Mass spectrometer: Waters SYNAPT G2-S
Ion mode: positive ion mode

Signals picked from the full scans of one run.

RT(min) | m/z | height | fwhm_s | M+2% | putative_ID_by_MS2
15.27 | 840.549 | 1.3e4 | 25 | - |
15.27 | 831.499 | 1.2e4 | 35 | 24 |
15.27 | 754.476 | 1.1e4 | 21 | - |
15.27 | 849.504 | 9.9e3 | 26 | - |
15.27 | 842.562 | 7.5e3 | 38 | - |
15.27 | 783.493 | 4.9e3 | 51 | - |
15.27 | 806.687 | 4.9e3 | 21 | - |
15.27 | 802.473 | 4.3e3 | 30 | - |
15.27 | 847.604 | 2.2e3 | 60 | - |
15.27 | 705.509 | 2.1e3 | 30 | - |
15.27 | 813.618 | 2.1e3 | 21 | - |
15.27 | 782.213 | 2.0e3 | 47 | - |
15.27 | 699.593 | 1.8e3 | 21 | - |
15.33 | 806.567 | 1.7e6 | 25 | - | PC 38:6, C46H80NO8P [M+H]+
15.33 | 828.549 | 3.9e5 | 25 | - | C46H80NO8P [M+Na]+
15.33 | 844.523 | 2.5e5 | 25 | - |
15.33 | 786.597 | 9.5e4 | 42 | 14 | PC 36:2, C44H84NO8P [M+H]+
15.33 | 742.536 | 4.2e4 | 17 | - | C41H77NO8P+
15.33 | 601.517 | 1.6e4 | 17 | - |
15.33 | 785.450 | 1.1e4 | 25 | - |
15.33 | 780.496 | 1.1e4 | 26 | 37 |
15.33 | 704.519 | 7.2e3 | 21 | - |
15.33 | 773.581 | 4.8e3 | 60 | - |
15.33 | 645.484 | 4.5e3 | 30 | - |
15.33 | 750.541 | 4.4e3 | 21 | - |
15.33 | 124.087 | 2.5e3 | 128 | - |
15.33 | 337.273 | 2.2e3 | 115 | - |
15.39 | 769.482 | 2.1e4 | 30 | - |
15.39 | 385.273 | 8.2e3 | 44 | - |
15.39 | 706.534 | 5.0e3 | 26 | - |
15.39 | 773.588 | 4.7e3 | 47 | - |
15.39 | 781.483 | 3.3e3 | 30 | - |
15.39 | 726.506 | 3.2e3 | 26 | - |
15.39 | 457.270 | 2.9e3 | 30 | - |
15.39 | 785.496 | 2.1e3 | 26 | - |
15.47 | 780.551 | 1.8e6 | 30 | - | C42H80NNaO8P+
15.47 | 802.534 | 4.5e5 | 30 | - |
15.47 | 818.508 | 3.0e5 | 21 | - | C44H78KNO8P+
15.47 | 732.551 | 2.0e5 | 21 | 10 |
15.47 | 730.536 | 1.1e5 | 25 | - |
15.47 | 770.506 | 4.7e4 | 21 | 19 |
15.47 | 752.518 | 3.5e4 | 25 | - |
15.47 | 768.550 | 2.8e4 | 47 | - |
15.47 | 768.492 | 2.5e4 | 25 | - |
15.47 | 824.551 | 2.4e4 | 42 | 11 |
15.47 | 743.460 | 1.9e4 | 30 | - |
15.47 | 759.434 | 1.5e4 | 25 | - |
15.47 | 790.533 | 1.4e4 | 21 | - |
15.47 | 701.557 | 9.5e3 | 30 | - |
15.47 | 703.572 | 6.9e3 | 42 | - |
15.47 | 723.540 | 5.9e3 | 30 | - |
15.47 | 841.498 | 5.6e3 | 30 | - |
15.47 | 619.469 | 4.5e3 | 30 | - |
15.47 | 621.299 | 4.2e3 | 21 | - |
15.47 | 747.493 | 3.6e3 | 22 | - |
15.47 | 836.485 | 3.1e3 | 14 | - |
15.47 | 695.458 | 3.1e3 | 21 | - |
15.47 | 581.306 | 2.1e3 | 30 | - |
15.47 | 711.433 | 1.9e3 | 26 | - |
15.54 | 758.567 | 1.9e6 | 17 | - | C42H81NO8P+
15.54 | 796.523 | 5.7e5 | 17 | 17 |
15.54 | 756.552 | 5.6e5 | 21 | - |
15.54 | 778.533 | 2.1e5 | 22 | - |
15.54 | 623.315 | 1.8e5 | 17 | 6 | C27H53NaO12P+
15.54 | 794.507 | 1.6e5 | 17 | - |
15.54 | 848.536 | 1.1e5 | 17 | - |
15.54 | 645.297 | 6.7e4 | 17 | - |
15.54 | 639.289 | 3.3e4 | 14 | 13 |
15.54 | 721.476 | 3.1e4 | 22 | 12 |
15.54 | 661.270 | 3.0e4 | 14 | - |
15.54 | 737.449 | 2.0e4 | 17 | - |
15.54 | 627.533 | 1.5e4 | 21 | 11 |
15.54 | 713.284 | 1.2e4 | 26 | - |
15.54 | 719.460 | 9.8e3 | 17 | - |
15.54 | 465.235 | 9.8e3 | 22 | - |
15.54 | 781.270 | 9.7e3 | 14 | - |
15.54 | 735.433 | 7.0e3 | 21 | - |
15.54 | 806.494 | 6.4e3 | 17 | - |
15.54 | 800.529 | 6.2e3 | 22 | - |
15.54 | 725.553 | 4.4e3 | 21 | - |
15.54 | 828.481 | 4.4e3 | 14 | - |
15.54 | 834.524 | 4.1e3 | 30 | - |
15.54 | 443.253 | 3.4e3 | 22 | - |
15.54 | 839.512 | 3.2e3 | 26 | - |
15.54 | 341.266 | 3.2e3 | 17 | - |
15.54 | 813.527 | 3.2e3 | 17 | - |
15.54 | 693.446 | 2.0e3 | 17 | - |
15.62 | 341.305 | 1.9e5 | 22 | 3 |
15.62 | 565.312 | 9.4e4 | 22 | 7 |
15.62 | 583.323 | 8.4e4 | 22 | 6 | C27H52O11P+
15.62 | 808.510 | 1.7e4 | 22 | - |
15.62 | 421.270 | 7.4e3 | 21 | - |
15.62 | 548.295 | 6.6e3 | 17 | - |
15.62 | 784.508 | 6.2e3 | 22 | - |
15.62 | 836.539 | 6.0e3 | 22 | - |
15.62 | 651.533 | 3.7e3 | 22 | - |
15.62 | 118.087 | 3.4e3 | 21 | - |
15.62 | 812.535 | 3.1e3 | 35 | - |
15.62 | 429.319 | 3.1e3 | 21 | - |
15.62 | 155.011 | 3.0e3 | 17 | - |
